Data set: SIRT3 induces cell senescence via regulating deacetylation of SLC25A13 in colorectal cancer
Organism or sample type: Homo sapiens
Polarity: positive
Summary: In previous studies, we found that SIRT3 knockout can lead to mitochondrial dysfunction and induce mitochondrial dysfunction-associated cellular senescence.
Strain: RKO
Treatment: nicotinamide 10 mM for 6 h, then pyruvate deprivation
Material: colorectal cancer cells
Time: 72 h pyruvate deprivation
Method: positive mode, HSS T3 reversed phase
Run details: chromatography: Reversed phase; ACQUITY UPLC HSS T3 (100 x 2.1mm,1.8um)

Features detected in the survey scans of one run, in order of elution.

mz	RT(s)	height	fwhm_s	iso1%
304.1124	200	3.6e5	8	-
196.0020	200	3.4e5	15	-
187.0787	200	3.2e5	30	-
405.0074	201	9.5e5	48	-
97.0397	201	4.5e5	26	-
211.1180	201	3.9e5	11	-
322.0752	201	3.2e5	13	-
136.0751	202	3.5e6	5	-
366.0947	202	1.1e6	7	-
298.0940	202	1.0e6	23	-
503.9241	202	3.7e5	13	-
115.0751	203	7.5e5	44	-
138.0485	203	4.3e6	15	-
140.0699	203	7.4e5	32	-
265.2513	205	3.7e5	5	-
81.0702	206	5.3e6	14	-
137.0413	206	7.2e5	9	-
349.0525	206	4.3e5	14	-
211.1068	207	1.0e6	12	-
202.1792	208	4.5e6	10	12
102.0913	208	3.4e6	11	-
87.0937	208	6.6e5	31	-
123.1164	208	3.9e5	5	-
113.0595	209	6.8e5	19	-
81.0338	209	6.7e5	29	-
319.1218	209	6.5e5	17	-
331.2827	209	3.9e5	14	-
630.0675	210	3.7e6	44	23
118.0860	210	3.4e6	11	-
132.0962	210	3.0e6	10	-
115.0751	210	8.4e5	11	-
662.0029	210	7.2e5	54	-
103.0390	211	2.6e6	10	-
155.0696	211	4.2e5	31	-
625.1119	211	3.8e5	21	-
318.1181	211	4.0e6	19	-
101.0233	211	3.8e6	12	5
186.0753	211	3.0e6	69	-
132.1518	211	7.1e5	4	-
138.0543	212	2.7e6	17	-
96.0445	212	1.5e6	55	-
99.0441	213	2.2e6	27	-
132.0536	213	6.7e5	9	-
646.0363	213	4.1e5	19	-
81.0702	214	5.2e6	4	-
132.0966	215	3.6e6	14	-
102.0550	215	3.5e6	14	-
88.0759	215	1.8e6	21	-
113.0232	215	9.1e5	296	-
427.3760	215	5.6e5	270	-
139.0860	215	5.0e5	23	-
190.0702	215	4.6e5	10	-
123.0801	215	3.8e5	5	-
109.0759	215	3.3e5	5	-
138.0543	216	2.7e6	3	11
132.0896	216	4.9e5	4	-
140.0336	216	3.4e5	272	-
81.0702	217	5.1e6	7	-
118.0860	217	3.4e6	9	-
139.0384	217	7.1e5	279	-
102.0995	217	4.2e5	6	-
284.2652	217	3.5e5	14	-
103.0390	218	2.8e6	8	-
233.1121	218	1.6e6	17	14
660.9967	218	1.4e6	57	-
167.0692	218	3.7e5	8	-
123.1164	218	3.5e5	8	-
169.0852	218	3.2e5	8	-
134.1076	218	2.0e6	16	-
109.0647	218	3.4e5	9	-
102.0914	219	3.4e6	9	-
157.0853	219	3.2e5	7	-
101.0346	220	4.8e5	16	-
154.0831	221	1.6e6	18	-
133.1073	221	1.4e6	22	-
297.1656	221	5.2e5	5	-
188.0535	221	4.8e5	5	-
96.8409	221	4.5e5	6	-
184.0726	221	3.6e5	7	-
132.0964	222	5.2e6	16	-
138.0543	222	2.8e6	8	-
132.1112	222	6.8e5	13	-
150.0768	222	4.5e5	11	-
86.1230	222	3.9e5	11	-
132.0971	223	4.5e6	3	-
132.1097	223	9.7e5	23	-
75.0318	223	3.5e5	14	-
148.0421	223	3.4e5	14	-
133.0985	224	2.6e6	7	-
283.1216	224	8.2e5	12	-
263.1952	225	2.1e6	9	12
376.1695	225	5.8e5	17	-
418.3143	225	4.7e5	7	-
313.1742	225	3.6e5	10	-
391.2822	226	5.6e5	386	-
132.1517	226	1.1e6	12	-
87.0807	227	2.8e6	65	5
182.0721	227	4.3e5	25	-
297.0811	227	3.7e5	7	-
118.0682	227	3.3e5	5	-
138.0543	228	2.3e6	4	-
613.1560	228	2.1e6	34	-
344.1087	228	1.0e6	40	-
151.0747	228	4.0e5	92	-
200.1717	228	3.4e5	33	-
133.1006	228	3.3e5	4	-
263.1587	229	7.6e5	19	-
222.0785	229	5.3e5	17	-
153.0400	229	4.8e5	16	-
308.0793	230	1.6e6	19	-
156.1013	230	4.1e5	129	-
325.0416	230	3.4e5	10	-
147.0646	230	3.2e5	105	-
140.0699	232	7.9e5	15	-
154.0857	232	4.1e5	10	-
118.0860	233	3.7e6	27	-
99.0441	233	2.3e6	16	6
308.5808	233	4.6e5	18	-
95.0492	234	4.1e6	13	8
789.1585	234	2.6e6	14	29
108.0443	234	1.3e6	54	-
614.1589	234	6.0e5	15	-
143.1172	234	4.1e5	19	-
147.0434	234	5.2e6	9	10
91.0544	234	4.6e6	13	10
137.0784	234	2.5e6	9	-
121.0645	234	2.2e6	63	-
363.1530	234	9.9e5	6	-
263.1223	234	8.6e5	9	-
109.0647	234	5.2e5	12	-
183.0772	234	5.1e5	7	-
118.0648	234	5.0e5	10	-
218.1012	234	4.5e5	12	-
426.1488	234	4.4e5	13	-
103.0541	234	3.5e5	11	-
204.0622	235	1.2e6	8	-
132.0763	235	9.8e5	49	-
137.0592	235	8.6e5	42	16
132.0651	236	3.8e6	14	-
90.0551	236	3.1e6	7	-
85.0287	236	3.0e6	127	-
96.0445	236	1.3e6	257	-
154.0467	236	8.2e5	14	-
99.0441	237	2.2e6	106	-
115.0500	237	1.3e6	312	-
90.0551	239	3.0e6	69	-
138.0544	239	2.0e6	53	-
100.0393	239	1.2e6	384	-
127.0750	239	4.1e5	141	-
224.0767	240	7.6e5	19	-
176.0910	240	4.7e5	18	-
281.2461	240	3.7e5	110	-
185.1640	242	3.3e5	11	-
125.0706	243	6.3e5	24	-
231.0828	243	4.7e5	10	-
132.0973	244	3.7e5	8	-
98.9842	246	2.4e6	126	-
117.0544	246	1.1e6	261	-
226.1273	246	4.0e5	10	-
260.1591	246	3.8e5	10	-
140.0699	247	7.2e5	21	-
158.1169	247	4.0e5	82	-
85.0480	247	3.7e5	237	-
337.0777	247	3.4e5	75	-
204.1221	248	4.8e5	21	-
95.0856	249	1.3e6	269	-
154.0856	249	4.3e5	19	-
205.0632	249	1.1e6	11	-
221.0580	249	5.8e5	15	-
137.0452	251	4.7e6	39	-
87.0636	251	4.4e5	21	-
154.0493	253	3.4e5	37	-
332.0737	254	2.5e6	19	12
182.9844	257	4.4e6	4	-
345.0001	257	1.8e6	4	-
131.9738	257	1.5e6	4	-
200.9715	257	1.2e6	4	-
159.0270	257	8.8e5	4	-
192.9786	257	7.3e5	4	-
115.0364	257	6.6e5	4	-
139.9627	257	5.8e5	4	-
149.9397	257	5.4e5	4	-
334.9709	257	5.1e5	4	-
108.0419	257	4.8e5	4	-
136.9526	257	3.0e6	4	-
118.9423	257	3.0e6	4	-
108.9582	257	1.4e6	4	-
171.0618	257	9.3e5	4	-
223.9873	257	6.8e5	4	-
164.9474	257	5.9e5	4	-
113.0595	259	1.2e6	37	-
372.5431	259	7.0e5	32	-
131.0698	260	7.8e5	28	-
140.0699	260	7.1e5	6	-
278.5711	261	4.1e5	9	-
150.0768	262	5.3e6	9	6
85.0650	262	1.7e6	265	-
213.1223	262	6.2e5	57	-
216.0857	263	3.5e5	28	-
118.0860	264	4.0e6	52	-
